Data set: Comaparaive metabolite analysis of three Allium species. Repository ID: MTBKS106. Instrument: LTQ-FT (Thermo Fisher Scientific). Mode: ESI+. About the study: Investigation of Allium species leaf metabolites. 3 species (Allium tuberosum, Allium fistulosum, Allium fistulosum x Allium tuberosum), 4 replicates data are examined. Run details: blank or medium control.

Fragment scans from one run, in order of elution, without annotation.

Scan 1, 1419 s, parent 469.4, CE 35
<peaks>
[454.9,100]
[453.9,69]
[438.9,67]
[453.0,66]
[320.2,59]
[411.1,51]
[409.0,47]
[451.0,47]
[352.0,45]
[353.1,41]
</peaks>

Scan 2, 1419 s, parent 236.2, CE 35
<peaks>
[166.1,100]
[86.1,72]
[87.1,35]
[151.1,9]
[221.1,4]
</peaks>

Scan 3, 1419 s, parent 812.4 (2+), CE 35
<peaks>
[737.5,100]
[681.0,49]
[736.8,48]
[789.1,29]
[680.2,24]
[1166.6,17]
[723.6,16]
[1165.6,14]
[794.2,12]
[667.0,12]
</peaks>

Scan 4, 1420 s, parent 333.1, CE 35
<peaks>
[287.0,100]
[318.1,86]
[308.0,72]
[306.0,61]
[305.3,48]
[317.2,48]
[314.6,31]
[277.0,26]
[315.2,26]
[291.9,24]
</peaks>

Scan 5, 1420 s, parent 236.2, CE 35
<peaks>
[166.1,100]
[86.1,75]
[87.2,37]
[151.1,8]
[221.1,4]
</peaks>

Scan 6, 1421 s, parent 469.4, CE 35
<peaks>
[452.8,100]
[455.0,79]
[353.1,59]
[438.9,52]
[321.1,42]
[453.9,41]
[450.9,37]
[425.1,36]
[425.9,34]
[409.0,32]
</peaks>

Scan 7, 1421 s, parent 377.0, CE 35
<peaks>
[309.0,100]
[308.0,35]
</peaks>

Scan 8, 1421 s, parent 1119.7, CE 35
<peaks>
[1075.8,100]
[848.4,50]
[1021.1,42]
[935.0,11]
[887.7,11]
[1103.4,10]
[537.4,4]
</peaks>

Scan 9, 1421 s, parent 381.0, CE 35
<peaks>
[313.0,100]
[312.0,38]
[324.8,3]
</peaks>

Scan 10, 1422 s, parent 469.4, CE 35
<peaks>
[453.6,100]
[454.9,70]
[439.0,61]
[320.2,56]
[353.0,55]
[452.6,53]
[424.9,50]
[336.9,31]
[450.9,23]
[426.7,22]
</peaks>

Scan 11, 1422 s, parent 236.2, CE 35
<peaks>
[166.1,100]
[86.1,72]
[87.2,40]
[151.1,10]
[221.2,4]
</peaks>

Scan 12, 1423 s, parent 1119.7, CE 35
<peaks>
[485.6,100]
[987.7,36]
[906.2,27]
[868.4,14]
</peaks>

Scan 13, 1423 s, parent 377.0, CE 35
<peaks>
[309.0,100]
[308.0,33]
</peaks>

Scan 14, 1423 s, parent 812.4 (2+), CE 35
<peaks>
[737.3,100]
[681.0,46]
[738.1,31]
[680.2,21]
[789.1,20]
[1166.6,16]
[666.7,14]
[723.6,12]
[1165.6,12]
[802.8,10]
</peaks>

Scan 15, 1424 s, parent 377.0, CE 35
<peaks>
[309.0,100]
[308.0,38]
</peaks>

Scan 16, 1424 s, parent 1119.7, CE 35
<peaks>
[927.6,100]
[1101.2,47]
[1119.8,29]
</peaks>

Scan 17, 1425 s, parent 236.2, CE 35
<peaks>
[166.1,100]
[86.1,67]
[87.2,38]
[151.0,9]
[221.3,4]
</peaks>

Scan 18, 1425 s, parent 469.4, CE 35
<peaks>
[454.0,100]
[455.0,91]
[352.9,71]
[453.0,58]
[321.2,51]
[438.9,44]
[320.2,40]
[451.1,37]
[336.9,34]
[425.0,27]
</peaks>

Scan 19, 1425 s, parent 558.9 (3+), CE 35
<peaks>
[471.8,100]
[462.5,67]
[547.1,21]
[465.9,12]
[503.2,10]
[544.0,9]
[461.8,9]
[471.1,9]
[503.9,8]
[509.8,7]
</peaks>

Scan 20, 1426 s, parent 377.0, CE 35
<peaks>
[308.9,100]
[308.0,35]
</peaks>

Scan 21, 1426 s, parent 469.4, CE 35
<peaks>
[353.0,100]
[453.9,96]
[439.0,82]
[454.9,66]
[425.1,60]
[409.1,57]
[452.9,57]
[413.1,54]
[423.1,52]
[426.0,49]
</peaks>

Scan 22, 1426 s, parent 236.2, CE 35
<peaks>
[166.2,100]
[86.1,63]
[87.2,36]
[151.1,9]
[221.2,4]
</peaks>

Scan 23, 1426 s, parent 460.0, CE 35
<peaks>
[441.9,100]
[429.0,22]
[443.9,15]
[427.1,8]
[413.0,5]
</peaks>

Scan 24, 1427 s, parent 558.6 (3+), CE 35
<peaks>
[471.7,100]
[462.3,89]
[546.7,29]
[503.5,18]
[465.6,13]
[543.9,12]
[456.4,11]
[509.3,10]
[707.1,7]
[547.4,7]
</peaks>

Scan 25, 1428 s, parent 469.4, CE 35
<peaks>
[454.0,100]
[454.8,74]
[353.4,70]
[453.0,68]
[408.8,45]
[451.1,43]
[424.7,41]
[320.2,40]
[321.3,37]
[439.0,35]
</peaks>

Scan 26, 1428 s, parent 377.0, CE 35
<peaks>
[309.0,100]
[308.0,30]
</peaks>

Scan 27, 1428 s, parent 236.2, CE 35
<peaks>
[166.1,100]
[86.1,67]
[87.1,37]
[151.1,8]
</peaks>

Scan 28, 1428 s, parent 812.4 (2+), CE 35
<peaks>
[737.4,100]
[680.7,56]
[736.7,45]
[738.1,32]
[788.9,26]
[666.8,18]
[1166.6,17]
[681.5,16]
[1165.6,14]
[723.7,14]
</peaks>

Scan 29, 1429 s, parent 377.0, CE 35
<peaks>
[309.1,100]
[308.0,30]
</peaks>

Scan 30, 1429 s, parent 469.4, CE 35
<peaks>
[453.9,100]
[455.0,94]
[353.1,74]
[453.2,74]
[409.1,72]
[427.8,64]
[451.1,56]
[320.2,46]
[438.9,38]
[352.4,31]
</peaks>
